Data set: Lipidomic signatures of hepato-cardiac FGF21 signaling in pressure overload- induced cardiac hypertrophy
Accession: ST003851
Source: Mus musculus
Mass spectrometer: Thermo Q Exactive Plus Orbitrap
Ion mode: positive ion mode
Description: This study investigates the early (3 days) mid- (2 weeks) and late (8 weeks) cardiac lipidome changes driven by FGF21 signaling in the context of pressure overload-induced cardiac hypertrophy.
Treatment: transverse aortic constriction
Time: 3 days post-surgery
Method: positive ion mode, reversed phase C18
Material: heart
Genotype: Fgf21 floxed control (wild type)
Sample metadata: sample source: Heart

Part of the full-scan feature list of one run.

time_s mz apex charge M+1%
487 609.5240 1.0e5 - -
487 390.2479 7.5e4 - -
487 432.2949 7.4e4 - -
487 448.2899 6.8e4 - -
488 169.1697 6.4e5 - -
488 772.5277 4.0e5 1 57
488 754.5385 3.6e5 1 49
488 719.6055 2.7e5 1 60
488 458.3753 2.5e5 1 29
488 848.6138 2.2e5 - -
488 805.6420 2.0e5 - -
488 178.1223 1.5e5 - -
488 1492.1068 1.3e5 1 79
488 853.6414 1.1e5 - -
488 837.6465 9.2e4 - -
488 344.2425 8.7e4 - -
488 332.2061 8.7e4 - -
488 840.5862 8.6e4 1 60
488 1490.0945 8.2e4 1 95
488 462.3056 7.8e4 - -
489 764.5572 6.8e5 1 51
489 788.5200 3.0e5 1 55
489 1484.1406 1.8e5 1 93
489 828.5511 1.4e5 1 45
489 358.2581 7.8e4 - -
489 362.2529 7.3e4 - -
489 430.3885 7.3e4 - -
489 780.5293 7.0e4 - -
490 800.6280 4.4e5 1 45
490 164.1432 4.1e5 - -
490 344.2271 1.6e5 - -
490 346.3096 1.4e5 - -
491 186.0578 5.5e5 - -
491 368.4242 2.2e5 - -
491 424.4869 1.9e5 - -
491 632.5247 1.8e5 - -
491 195.1224 1.6e5 - -
491 935.6842 1.1e5 1 67
491 374.2530 9.2e4 - -
491 404.2636 9.0e4 - -
491 406.2792 7.3e4 - -
493 921.6685 1.7e5 1 53
493 486.3547 1.0e5 - -
493 516.3313 1.0e5 - -
493 570.4570 1.0e5 - -
493 226.1797 9.6e4 - -
493 474.2841 8.3e4 - -
494 333.3335 1.6e6 - -
494 852.6572 3.5e5 1 52
494 769.5578 3.1e5 1 26
494 162.0758 2.1e5 - -
494 830.6383 2.1e5 1 57
494 826.5742 1.7e5 1 60
494 932.6215 1.4e5 1 59
494 816.6216 1.1e5 - -
494 798.6175 9.8e4 - -
494 460.2682 7.0e4 - -
495 655.5656 2.6e5 1 48
495 780.5521 2.2e5 - -
495 222.1484 1.2e5 - -
495 893.6359 1.0e5 - -
495 1070.7440 8.8e4 - -
495 879.6208 7.2e4 - -
496 388.3928 3.5e5 - -
496 832.5644 1.6e5 - -
496 424.3624 1.3e5 - -
496 566.2873 1.2e5 - -
496 710.0031 8.1e4 - -
496 714.1670 8.1e4 - -
497 779.6140 4.8e5 1 40
497 629.5500 4.7e5 1 42
497 390.3098 4.3e5 - -
497 872.5539 2.7e5 - -
497 746.5100 2.0e5 - -
497 906.6056 1.9e5 - -
497 851.5881 1.7e5 - -
497 158.1537 1.3e5 - -
497 176.1278 9.1e4 - -
498 732.5564 8.7e5 1 46
498 892.6535 8.4e5 1 66
498 736.5762 5.6e5 1 15
498 584.2978 2.4e5 - -
498 878.6363 2.3e5 - -
499 807.6088 1.1e6 - -
499 674.5113 4.4e5 - -
500 1280.3560 3.1e5 - -
500 1448.0434 2.8e5 - -
500 226.1195 2.6e5 - -
500 502.2918 2.5e5 - -
502 208.7704 6.1e5 - -
502 836.3939 5.5e5 - -
502 583.5075 3.1e5 - -
502 836.2689 3.0e5 - -
504 209.0243 5.1e5 - -
504 208.5222 3.6e5 - -
504 834.9702 3.2e5 - -
504 484.2811 2.7e5 - -
506 833.6041 1.0e6 - -
506 833.8089 8.0e5 - -
506 838.5894 1.0e6 - -
